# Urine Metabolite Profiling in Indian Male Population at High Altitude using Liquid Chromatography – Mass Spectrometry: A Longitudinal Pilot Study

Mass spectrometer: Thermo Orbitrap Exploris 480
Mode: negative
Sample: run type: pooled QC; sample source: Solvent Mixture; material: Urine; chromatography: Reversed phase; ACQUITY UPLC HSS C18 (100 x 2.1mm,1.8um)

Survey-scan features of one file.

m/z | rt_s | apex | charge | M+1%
282.1336 | 412 | 3.3e6 | - | -
801.3157 | 412 | 3.2e6 | - | -
1083.5327 | 412 | 3.1e6 | - | -
869.3790 | 412 | 2.8e6 | - | -
815.3309 | 412 | 2.5e6 | - | -
419.2270 | 412 | 2.4e6 | - | -
381.1000 | 412 | 2.4e6 | - | -
458.2094 | 412 | 2.4e6 | - | -
823.3003 | 412 | 2.3e6 | - | -
825.3145 | 412 | 2.3e6 | - | -
367.1384 | 412 | 2.0e6 | - | -
206.0815 | 413 | 1.6e7 | - | -
459.1855 | 413 | 9.2e6 | 1 | 27
532.1841 | 413 | 8.4e6 | - | -
290.9992 | 413 | 8.3e6 | - | -
194.0451 | 413 | 7.6e6 | - | -
349.0585 | 413 | 6.9e6 | - | -
261.0428 | 413 | 4.9e6 | - | -
224.0609 | 413 | 4.7e6 | - | -
441.1208 | 413 | 4.4e6 | - | -
885.3727 | 413 | 3.2e6 | - | -
545.2582 | 413 | 2.8e6 | - | -
868.3664 | 413 | 2.5e6 | - | -
787.3364 | 413 | 2.3e6 | - | -
112.0514 | 413 | 1.9e6 | - | -
375.2009 | 414 | 1.4e7 | - | -
447.2218 | 414 | 1.0e7 | - | -
391.1594 | 414 | 8.9e6 | - | -
320.1526 | 414 | 8.2e6 | - | -
543.2797 | 414 | 6.5e6 | - | -
149.0603 | 414 | 6.0e6 | - | -
419.1907 | 414 | 5.5e6 | - | -
537.2322 | 414 | 5.1e6 | - | -
335.0760 | 414 | 4.8e6 | - | -
289.0741 | 414 | 3.5e6 | - | -
420.1681 | 414 | 3.3e6 | - | -
407.2270 | 414 | 2.2e6 | - | -
863.3881 | 414 | 1.8e6 | - | -
363.2009 | 415 | 1.3e7 | 1 | 23
229.0348 | 415 | 1.1e7 | - | -
429.1935 | 415 | 9.6e6 | - | -
295.1176 | 415 | 9.3e6 | - | -
317.0689 | 415 | 8.5e6 | - | -
386.1523 | 415 | 7.9e6 | - | -
231.0323 | 415 | 6.2e6 | - | -
291.0898 | 415 | 6.1e6 | - | -
501.2323 | 415 | 5.2e6 | - | -
281.1496 | 415 | 3.9e6 | - | -
276.1264 | 415 | 3.9e6 | - | -
455.1904 | 415 | 3.6e6 | - | -
519.2426 | 415 | 2.6e6 | - | -
437.2012 | 415 | 2.1e6 | - | -
242.9959 | 415 | 2.0e6 | - | -
398.1263 | 416 | 7.2e6 | - | -
881.3773 | 416 | 6.7e6 | - | -
357.1905 | 416 | 5.7e6 | - | -
368.1158 | 416 | 4.8e6 | - | -
293.1055 | 416 | 4.4e6 | - | -
435.1854 | 416 | 3.8e6 | - | -
377.1440 | 416 | 3.3e6 | - | -
433.1125 | 416 | 2.2e6 | - | -
927.4191 | 416 | 1.8e6 | - | -
423.1102 | 417 | 9.1e6 | - | -
297.0968 | 417 | 8.3e6 | - | -
741.2589 | 417 | 8.1e6 | - | -
767.3104 | 417 | 5.1e6 | - | -
364.0482 | 417 | 4.1e6 | - | -
349.1490 | 417 | 4.0e6 | - | -
548.3055 | 417 | 3.7e6 | - | -
943.4149 | 417 | 3.7e6 | - | -
582.1994 | 417 | 3.4e6 | - | -
969.4656 | 417 | 3.0e6 | - | -
376.2042 | 417 | 3.0e6 | - | -
527.2842 | 417 | 2.9e6 | - | -
448.2253 | 417 | 2.3e6 | - | -
388.2042 | 417 | 1.9e6 | - | -
206.0814 | 418 | 9.9e6 | - | -
371.1332 | 418 | 9.2e6 | - | -
309.0394 | 418 | 8.8e6 | - | -
162.0224 | 418 | 8.0e6 | - | -
813.3517 | 418 | 7.7e6 | - | -
284.1493 | 418 | 4.8e6 | - | -
303.1437 | 418 | 4.6e6 | - | -
469.2171 | 418 | 4.5e6 | - | -
831.3603 | 418 | 4.3e6 | - | -
293.1015 | 418 | 4.0e6 | - | -
815.3680 | 418 | 4.0e6 | - | -
687.2301 | 418 | 3.7e6 | - | -
381.1362 | 418 | 3.7e6 | - | -
833.3411 | 418 | 3.0e6 | - | -
789.3526 | 418 | 2.5e6 | - | -
777.3520 | 418 | 2.4e6 | - | -
335.1700 | 418 | 2.3e6 | - | -
869.3762 | 418 | 1.9e6 | - | -
871.3934 | 418 | 1.8e6 | - | -
855.3988 | 419 | 1.3e7 | - | -
285.1333 | 419 | 1.3e7 | 1 | 21
867.3625 | 419 | 1.0e7 | - | -
503.2479 | 419 | 9.3e6 | 1 | 30
462.1752 | 419 | 9.2e6 | 1 | 25
263.9728 | 419 | 4.9e6 | - | -
163.0758 | 419 | 4.5e6 | - | -
409.0948 | 419 | 3.2e6 | - | -
370.1856 | 419 | 2.8e6 | - | -
221.0811 | 419 | 2.4e6 | - | -
303.2166 | 419 | 2.3e6 | - | -
789.3157 | 419 | 2.2e6 | - | -
346.1576 | 419 | 1.8e6 | - | -
309.0968 | 420 | 8.7e6 | - | -
748.3522 | 420 | 4.5e6 | 1 | 70
535.3104 | 420 | 3.4e6 | - | -
315.1438 | 420 | 3.4e6 | - | -
740.3838 | 420 | 3.0e6 | - | -
485.1467 | 420 | 2.7e6 | - | -
513.2685 | 420 | 2.5e6 | - | -
551.2115 | 420 | 2.4e6 | - | -
229.1072 | 420 | 2.4e6 | - | -
189.1126 | 420 | 2.1e6 | - | -
354.1908 | 420 | 2.0e6 | - | -
742.3997 | 421 | 1.4e7 | 1 | 41
525.2685 | 421 | 1.3e7 | - | -
873.3729 | 421 | 7.3e6 | - | -
355.1021 | 421 | 7.0e6 | - | -
355.1385 | 421 | 6.6e6 | - | -
320.1527 | 421 | 6.0e6 | - | -
521.2584 | 421 | 5.5e6 | - | -
568.2410 | 421 | 4.2e6 | - | -
338.0692 | 421 | 3.9e6 | - | -
865.4052 | 421 | 3.5e6 | - | -
959.4818 | 421 | 2.8e6 | - | -
421.1255 | 421 | 2.8e6 | - | -
981.4298 | 421 | 2.7e6 | - | -
309.1332 | 421 | 2.7e6 | - | -
1176.6115 | 421 | 2.1e6 | - | -
635.2532 | 422 | 1.5e7 | 1 | 27
975.4761 | 422 | 1.2e7 | - | -
325.1281 | 422 | 1.1e7 | 1 | 21
281.1020 | 422 | 9.8e6 | - | -
287.0584 | 422 | 8.9e6 | - | -
859.3940 | 422 | 7.7e6 | 1 | 39
395.1154 | 422 | 7.1e6 | - | -
509.2736 | 422 | 6.6e6 | - | -
571.1471 | 422 | 6.2e6 | - | -
327.0897 | 422 | 6.1e6 | - | -
861.4097 | 422 | 5.3e6 | - | -
271.0635 | 422 | 4.6e6 | - | -
318.1366 | 422 | 4.6e6 | - | -
547.2740 | 422 | 4.5e6 | - | -
193.0499 | 422 | 4.1e6 | - | -
297.1332 | 422 | 3.9e6 | - | -
345.0635 | 422 | 3.7e6 | - | -
745.3265 | 422 | 3.2e6 | - | -
757.2902 | 422 | 3.1e6 | - | -
359.2061 | 422 | 3.1e6 | - | -
392.1991 | 422 | 3.0e6 | - | -
823.3941 | 422 | 2.8e6 | - | -
845.3779 | 422 | 2.7e6 | - | -
485.2011 | 422 | 2.0e6 | - | -
530.2667 | 422 | 1.8e6 | - | -
357.1541 | 423 | 1.2e7 | - | -
857.3780 | 423 | 9.4e6 | - | -
271.1177 | 423 | 9.3e6 | - | -
459.1492 | 423 | 8.9e6 | - | -
409.1487 | 423 | 8.0e6 | 1 | 27
267.0899 | 423 | 6.9e6 | - | -
387.1823 | 423 | 4.2e6 | - | -
863.4248 | 423 | 3.7e6 | - | -
141.0917 | 423 | 3.6e6 | - | -
354.1366 | 423 | 3.5e6 | - | -
421.2428 | 423 | 3.2e6 | - | -
364.1785 | 423 | 3.1e6 | - | -
426.1939 | 423 | 3.1e6 | - | -
281.0115 | 423 | 3.1e6 | - | -
344.1522 | 423 | 2.8e6 | - | -
439.1050 | 423 | 2.7e6 | - | -
387.2373 | 423 | 2.7e6 | - | -
369.1540 | 423 | 2.2e6 | - | -
626.3160 | 423 | 1.8e6 | - | -
441.1748 | 424 | 1.4e7 | 1 | 25
372.1471 | 424 | 8.5e6 | - | -
253.1436 | 424 | 7.7e6 | - | -
255.1592 | 424 | 7.2e6 | - | -
449.1074 | 424 | 5.4e6 | - | -
401.2164 | 424 | 5.3e6 | - | -
915.4563 | 424 | 5.0e6 | - | -
270.0795 | 424 | 4.9e6 | - | -
319.0481 | 424 | 4.0e6 | - | -
238.0765 | 424 | 3.5e6 | - | -
223.0062 | 424 | 2.9e6 | - | -
404.1991 | 424 | 2.5e6 | - | -
397.1852 | 424 | 2.4e6 | - | -
503.1573 | 424 | 2.0e6 | - | -
613.1572 | 424 | 1.9e6 | - | -
377.2165 | 425 | 1.3e7 | 1 | 18
655.2221 | 425 | 1.1e7 | - | -
217.0167 | 425 | 8.7e6 | - | -
475.1955 | 425 | 8.4e6 | 1 | 31
819.3414 | 425 | 7.5e6 | - | -
391.1594 | 425 | 6.6e6 | - | -
299.1489 | 425 | 6.5e6 | - | -
799.3732 | 425 | 6.5e6 | - | -
415.1594 | 425 | 5.8e6 | - | -
374.1627 | 425 | 4.3e6 | - | -
302.1057 | 425 | 3.9e6 | - | -
263.1279 | 425 | 3.2e6 | - | -
497.2010 | 425 | 2.9e6 | - | -
464.3000 | 425 | 2.7e6 | - | -
864.3446 | 425 | 2.4e6 | 1 | 71
475.2530 | 425 | 2.2e6 | - | -
390.2199 | 425 | 2.1e6 | - | -
165.0914 | 426 | 1.2e7 | - | -
705.2949 | 426 | 9.9e6 | - | -
725.2636 | 426 | 9.0e6 | - | -
652.2774 | 426 | 8.5e6 | - | -
775.3369 | 426 | 7.3e6 | - | -
375.0740 | 426 | 5.2e6 | - | -
293.1496 | 426 | 4.2e6 | - | -
299.1853 | 426 | 4.0e6 | - | -
821.3778 | 426 | 3.6e6 | - | -
469.1697 | 426 | 3.2e6 | - | -
230.1387 | 426 | 2.8e6 | - | -
336.1474 | 426 | 2.2e6 | - | -
327.1074 | 427 | 1.2e7 | - | -
403.1957 | 427 | 9.8e6 | - | -
211.0968 | 427 | 8.5e6 | - | -
371.1695 | 427 | 7.2e6 | - | -
629.3520 | 427 | 6.4e6 | - | -
731.2565 | 427 | 5.8e6 | - | -
167.1071 | 427 | 5.2e6 | - | -
727.2794 | 427 | 4.3e6 | - | -
729.2957 | 427 | 3.9e6 | - | -
455.1540 | 427 | 2.9e6 | - | -
747.3421 | 427 | 2.6e6 | - | -
659.2530 | 427 | 2.3e6 | - | -
801.3522 | 427 | 2.3e6 | - | -
819.3623 | 427 | 2.1e6 | - | -
515.2840 | 427 | 1.9e6 | - | -
131.0346 | 427 | 1.8e6 | - | -
391.1958 | 428 | 1.5e7 | - | -
239.0915 | 428 | 1.4e7 | - | -
463.2531 | 428 | 1.1e7 | - | -
359.1696 | 428 | 8.8e6 | - | -
389.2164 | 428 | 8.6e6 | - | -
437.1435 | 428 | 6.0e6 | - | -
773.3023 | 428 | 5.9e6 | - | -
346.1315 | 428 | 4.6e6 | - | -
246.0738 | 428 | 4.6e6 | - | -
817.3840 | 428 | 4.3e6 | 1 | 44
301.2010 | 428 | 3.8e6 | - | -
549.1626 | 428 | 3.7e6 | - | -
569.1314 | 428 | 3.3e6 | - | -
685.2151 | 428 | 3.2e6 | - | -
263.0043 | 428 | 3.1e6 | - | -
285.0427 | 428 | 3.1e6 | - | -
293.1383 | 428 | 2.8e6 | - | -
183.1019 | 428 | 2.6e6 | - | -
771.3236 | 428 | 2.6e6 | - | -
773.3211 | 428 | 2.5e6 | - | -
359.1333 | 429 | 1.5e7 | 1 | 19
553.1364 | 429 | 1.4e7 | 1 | 33
319.1386 | 429 | 1.1e7 | - | -
397.1124 | 429 | 9.6e6 | - | -
381.1363 | 429 | 8.6e6 | - | -
274.1108 | 429 | 8.3e6 | - | -
295.1652 | 429 | 8.2e6 | - | -
533.2947 | 429 | 6.3e6 | - | -
527.2842 | 429 | 5.5e6 | - | -
473.2373 | 429 | 4.2e6 | - | -
267.0428 | 429 | 4.1e6 | - | -
813.3716 | 429 | 3.7e6 | - | -
349.1853 | 429 | 3.6e6 | - | -
149.0603 | 429 | 3.1e6 | - | -
399.2008 | 429 | 2.7e6 | - | -
435.2580 | 429 | 2.4e6 | - | -
567.1156 | 429 | 2.0e6 | - | -
360.1471 | 429 | 2.0e6 | - | -
525.2683 | 430 | 1.2e7 | 1 | 33
471.2216 | 430 | 1.1e7 | 1 | 26
311.1489 | 430 | 1.0e7 | - | -
626.3522 | 430 | 7.4e6 | - | -
282.9907 | 430 | 2.8e6 | - | -
255.9233 | 430 | 2.7e6 | - | -
513.2320 | 430 | 2.4e6 | - | -
683.1989 | 430 | 2.1e6 | - | -
723.2665 | 431 | 1.6e7 | - | -
283.1652 | 431 | 1.2e7 | - | -
749.3030 | 431 | 1.2e7 | - | -
309.1445 | 431 | 1.0e7 | - | -
631.2045 | 431 | 5.9e6 | - | -
643.3677 | 431 | 5.8e6 | - | -
675.2304 | 431 | 3.9e6 | - | -
673.2148 | 431 | 3.6e6 | - | -
629.1885 | 431 | 3.3e6 | - | -
769.3072 | 431 | 3.2e6 | - | -
457.1157 | 431 | 2.9e6 | - | -
176.0275 | 431 | 2.7e6 | - | -
367.1747 | 431 | 2.6e6 | - | -
913.4402 | 431 | 2.5e6 | - | -
755.2917 | 431 | 2.0e6 | - | -
270.1418 | 431 | 1.9e6 | - | -
681.2381 | 432 | 8.4e6 | 1 | 42
295.1540 | 432 | 8.0e6 | - | -
523.2527 | 432 | 7.0e6 | - | -
385.1850 | 432 | 6.8e6 | - | -
483.2580 | 432 | 6.0e6 | - | -
244.0317 | 432 | 6.0e6 | - | -
373.1489 | 432 | 5.8e6 | - | -
633.2196 | 432 | 5.5e6 | 1 | 34
640.3314 | 432 | 5.4e6 | - | -
301.1645 | 432 | 4.6e6 | - | -
148.0525 | 432 | 4.6e6 | - | -
669.2199 | 432 | 4.2e6 | - | -
530.2950 | 432 | 3.0e6 | - | -
585.1628 | 432 | 2.1e6 | - | -
823.3727 | 432 | 1.9e6 | - | -
327.0896 | 432 | 1.8e6 | - | -
299.0947 | 433 | 1.4e7 | 1 | 16
235.1330 | 433 | 1.3e7 | - | -
745.3627 | 433 | 1.0e7 | 1 | 35
655.2408 | 433 | 8.5e6 | - | -
673.2519 | 433 | 7.1e6 | 1 | 45
403.1053 | 433 | 6.1e6 | - | -
751.3154 | 433 | 5.6e6 | - | -
157.1228 | 433 | 5.2e6 | - | -
669.2749 | 433 | 4.0e6 | - | -
657.2202 | 433 | 3.8e6 | - | -
725.2823 | 433 | 2.7e6 | - | -
317.0689 | 433 | 2.6e6 | - | -
731.2928 | 433 | 2.4e6 | - | -
281.1747 | 433 | 1.9e6 | - | -
405.1750 | 434 | 1.6e7 | 1 | 17
341.0686 | 434 | 1.4e7 | - | -
179.0707 | 434 | 8.8e6 | - | -
407.1906 | 434 | 6.5e6 | - | -
753.3315 | 434 | 6.5e6 | - | -
441.1571 | 434 | 6.3e6 | - | -
373.1853 | 434 | 6.3e6 | - | -
342.1002 | 434 | 5.9e6 | - | -
767.3108 | 434 | 5.1e6 | - | -
290.1420 | 434 | 5.0e6 | - | -
659.2359 | 434 | 3.8e6 | - | -
667.2589 | 434 | 3.7e6 | - | -
289.1646 | 434 | 3.4e6 | - | -
839.4045 | 434 | 3.0e6 | - | -
417.2019 | 434 | 2.2e6 | - | -
587.1784 | 434 | 2.2e6 | - | -
743.3469 | 434 | 2.0e6 | - | -
855.3988 | 435 | 1.4e7 | 1 | 41
281.1383 | 435 | 1.3e7 | 1 | 13
463.2320 | 435 | 1.2e7 | 1 | 25
355.1022 | 435 | 7.0e6 | - | -
843.3992 | 435 | 5.4e6 | - | -
220.9672 | 435 | 4.9e6 | - | -
841.3827 | 435 | 4.1e6 | - | -
414.1938 | 435 | 3.0e6 | - | -
361.0914 | 435 | 3.0e6 | - | -
727.2978 | 435 | 2.9e6 | - | -
817.3836 | 435 | 2.7e6 | - | -
168.9887 | 435 | 1.8e6 | - | -
212.1284 | 436 | 1.3e7 | - | -
769.3263 | 436 | 1.1e7 | 1 | 47
408.1471 | 436 | 1.1e7 | - | -
529.2634 | 436 | 8.2e6 | - | -
771.3424 | 436 | 7.8e6 | 1 | 43
488.2563 | 436 | 7.1e6 | - | -
897.4085 | 436 | 4.3e6 | - | -
267.0897 | 436 | 4.0e6 | - | -
396.1833 | 436 | 3.2e6 | - | -
519.3154 | 436 | 2.9e6 | - | -
548.1609 | 436 | 2.6e6 | - | -
483.1852 | 436 | 2.3e6 | - | -
395.2059 | 436 | 1.9e6 | - | -
829.3836 | 436 | 1.9e6 | - | -
215.0916 | 436 | 1.8e6 | - | -
269.1020 | 437 | 1.2e7 | - | -
532.3106 | 437 | 1.0e7 | 1 | 31
377.0685 | 437 | 8.9e6 | - | -
351.1434 | 437 | 6.5e6 | - | -
453.1748 | 437 | 5.8e6 | - | -
355.1748 | 437 | 5.8e6 | - | -
410.1263 | 437 | 4.3e6 | - | -
811.3363 | 437 | 4.3e6 | - | -
507.2216 | 437 | 4.0e6 | - | -
369.1903 | 437 | 3.4e6 | - | -
437.1799 | 437 | 2.8e6 | - | -
231.1228 | 437 | 2.7e6 | - | -
323.1488 | 437 | 1.8e6 | - | -
387.2009 | 438 | 1.4e7 | - | -
497.2373 | 438 | 1.1e7 | - | -
391.2321 | 438 | 9.2e6 | 1 | 29
267.1228 | 438 | 8.9e6 | - | -
461.1833 | 438 | 8.0e6 | - | -
583.3103 | 438 | 7.1e6 | - | -
343.2112 | 438 | 6.8e6 | - | -
343.2222 | 438 | 6.5e6 | - | -
169.1227 | 438 | 6.4e6 | - | -
339.1435 | 438 | 6.1e6 | - | -
403.2320 | 438 | 5.9e6 | - | -
272.0951 | 438 | 5.8e6 | - | -
487.1590 | 438 | 5.8e6 | - | -
